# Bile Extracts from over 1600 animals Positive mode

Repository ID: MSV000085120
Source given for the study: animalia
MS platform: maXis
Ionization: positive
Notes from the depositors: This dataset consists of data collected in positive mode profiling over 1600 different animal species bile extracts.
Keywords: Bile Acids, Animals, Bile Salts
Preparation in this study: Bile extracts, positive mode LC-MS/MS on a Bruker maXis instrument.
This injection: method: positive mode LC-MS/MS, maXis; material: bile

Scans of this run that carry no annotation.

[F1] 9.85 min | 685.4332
tall, over 20%: 685.4335

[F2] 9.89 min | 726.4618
tall, over 20%: 685.4343,686.4369 | medium, 5 to 20%: 687.4401

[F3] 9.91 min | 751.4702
tall, over 20%: 216.9232,226.9527,615.4945,616.5005,685.4225 | medium, 5 to 20%: 158.9610,216.8901,218.9269,270.9749,352.8928,686.4417 | short, up to 5%: 274.8849,362.9205,616.3619

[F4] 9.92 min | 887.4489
tall, over 20%: 158.9624,216.9230,226.9486 | medium, 5 to 20%: 135.0010,159.9711,227.9541,270.9711,294.9414,410.8384,616.4999,685.4163 | short, up to 5%: 252.8691,299.1177,352.8917

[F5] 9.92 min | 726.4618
tall, over 20%: 685.4325,686.4411 | medium, 5 to 20%: 588.5325,687.4442 | short, up to 5%: 589.5372

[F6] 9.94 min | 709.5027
tall, over 20%: 641.5137,642.5121 | medium, 5 to 20%: 200.9499,226.9461,325.2101,336.9217,352.9020,495.2386,551.3225,607.3775,608.3950,641.3872,643.5105,643.5524

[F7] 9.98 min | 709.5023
tall, over 20%: 200.9554,641.5121,642.5117,643.5251 | medium, 5 to 20%: 158.9624,218.9269,226.9527,270.9678,299.1282,495.2583,551.3330,639.5001,642.4436,643.4341

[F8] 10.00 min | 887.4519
tall, over 20%: 158.9647,226.9505 | medium, 5 to 20%: 200.9547,216.9229,218.9181,294.9391,327.2294,344.8596,352.8974,362.9292,420.8903 | short, up to 5%: 206.9041,269.9898,481.1106

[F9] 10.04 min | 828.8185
tall, over 20%: 158.9633,216.9206,226.9523,352.8976 | medium, 5 to 20%: 172.0356,200.9542,218.9127,226.9023,270.9665,284.9080,294.9356,362.9223,420.8815,490.8724

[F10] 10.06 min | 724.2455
tall, over 20%: 226.9479,685.4357,686.4393 | medium, 5 to 20%: 158.9610,200.9477,216.9166,352.8994,362.9210,420.8767,542.4896,588.4785,588.5314,686.3664,687.4406

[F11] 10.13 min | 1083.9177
tall, over 20%: 553.4556,554.4489 | medium, 5 to 20%: 216.9224,226.9512,336.9214,554.3497 | short, up to 5%: 200.9496,406.9489,430.8773,472.8950,474.9286,490.8510,555.4662,608.8605

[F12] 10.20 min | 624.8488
tall, over 20%: 158.9629,216.9176,226.9507,540.0079,622.0300 | medium, 5 to 20%: 134.0200,134.9938,218.9157,340.3604,352.8953,393.9676,541.0022,621.9210,623.0337

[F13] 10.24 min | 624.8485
tall, over 20%: 158.9634,216.9218,226.9516,622.0258 | medium, 5 to 20%: 200.9460,218.9175,270.9680,477.9843,540.0012,558.0008,621.9257,623.0244 | short, up to 5%: 227.9624,455.9874

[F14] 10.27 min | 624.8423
tall, over 20%: 158.9627,216.9209,226.9493,622.0298 | medium, 5 to 20%: 200.9568,218.9225,393.9624,476.0011,477.9521,477.9878,539.8953,540.0041,621.9060,623.0255

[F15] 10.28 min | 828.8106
tall, over 20%: 158.9650,216.9218,226.9514,352.8996 | medium, 5 to 20%: 184.0692,200.9438,218.9247,226.8937,270.9547,284.9011,294.9330,362.9270,420.8864,693.5515

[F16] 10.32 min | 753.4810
tall, over 20%: 158.9659,216.9276,617.5121,618.5127 | medium, 5 to 20%: 156.1343,200.9548,218.9185,226.9504,352.8965,430.9108,606.2856,617.3665,619.4567,619.5074

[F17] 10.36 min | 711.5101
tall, over 20%: 158.9642,226.9507,643.5211,644.5252 | medium, 5 to 20%: 176.0641,200.9266,200.9500,216.9227,218.9187,302.9709,327.2393,422.2451,645.5312,709.5792

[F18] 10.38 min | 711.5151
tall, over 20%: 200.9501,643.5263,644.5253 | medium, 5 to 20%: 158.9692,226.9483,645.5280 | short, up to 5%: 175.0357,176.0812,204.0597,216.9245,268.9055,275.8855,331.1834,343.8727

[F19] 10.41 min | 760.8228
tall, over 20%: 216.9232,218.9200,226.9503 | medium, 5 to 20%: 158.9261,158.9638,160.0310,184.0715,200.9464,226.8867,294.9350,352.8932,354.9003,362.9295,420.8729

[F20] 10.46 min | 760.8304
tall, over 20%: 216.9234,226.9487 | medium, 5 to 20%: 158.9640,200.9466,294.9233,352.8932,362.9244,420.8858,673.4874 | short, up to 5%: 184.0744,217.9344,354.8642,422.8822,617.5308

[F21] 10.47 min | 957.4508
tall, over 20%: 158.9643,226.9493 | medium, 5 to 20%: 135.0036,216.9217,227.9416,294.9380,362.9245,420.8858,617.5167 | short, up to 5%: 200.9465,270.9583,344.8742,618.5131,824.5012

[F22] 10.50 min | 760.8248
tall, over 20%: 158.9657,200.9547,216.9267,226.9496,352.8897 | medium, 5 to 20%: 176.0714,184.0688,218.9147,362.9126,362.9449,420.8911,421.2274,422.8772,430.9126

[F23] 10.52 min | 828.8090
tall, over 20%: 216.9218,226.9506,352.8912 | medium, 5 to 20%: 158.9638,200.9494,218.9199,226.8991,270.9843,294.9345,336.9243,362.9266,420.8821,430.9184,488.8568

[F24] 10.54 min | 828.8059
tall, over 20%: 216.9189,226.9491,352.8983 | medium, 5 to 20%: 158.9642,200.9422,218.9283,243.9394,294.9422,336.9221,354.8869,362.9290,420.8797,430.9056,498.8935

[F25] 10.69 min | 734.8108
tall, over 20%: 158.9644,226.9485 | medium, 5 to 20%: 135.0053,200.9513,227.9612,270.9782,294.9330,362.9209,430.8975,668.5926,731.6100 | short, up to 5%: 217.9234,430.9415,673.4968

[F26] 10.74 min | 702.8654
tall, over 20%: 158.9653,226.9516 | medium, 5 to 20%: 294.9365,362.9225 | short, up to 5%: 184.0736,227.9567,430.9194

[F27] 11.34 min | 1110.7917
tall, over 20%: 226.9501,362.9213,430.9105,498.8933,566.8824 | medium, 5 to 20%: 158.9695,226.8910,227.9604,294.9416,430.8480,634.8609,702.8787,770.8530,907.6896

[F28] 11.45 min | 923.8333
tall, over 20%: 158.9650,226.9529,362.9213 | medium, 5 to 20%: 226.9101,243.9367,311.0000,312.0102,312.0391,379.9221,430.9063,447.9084,463.1925,566.8988,596.8754

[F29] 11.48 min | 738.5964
tall, over 20%: 226.9518,670.6069,671.6188 | medium, 5 to 20%: 158.9630,200.9550,671.5244,672.5720,672.6235 | short, up to 5%: 227.9593,243.9388,270.9807,294.9448,430.8663,468.9823

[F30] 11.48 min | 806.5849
tall, over 20%: 226.9508,670.6124,671.6005 | medium, 5 to 20%: 134.9989,158.9665,200.9428,270.9737,362.9271,366.9587,430.9098,670.4210,671.5109,672.5887,672.6271
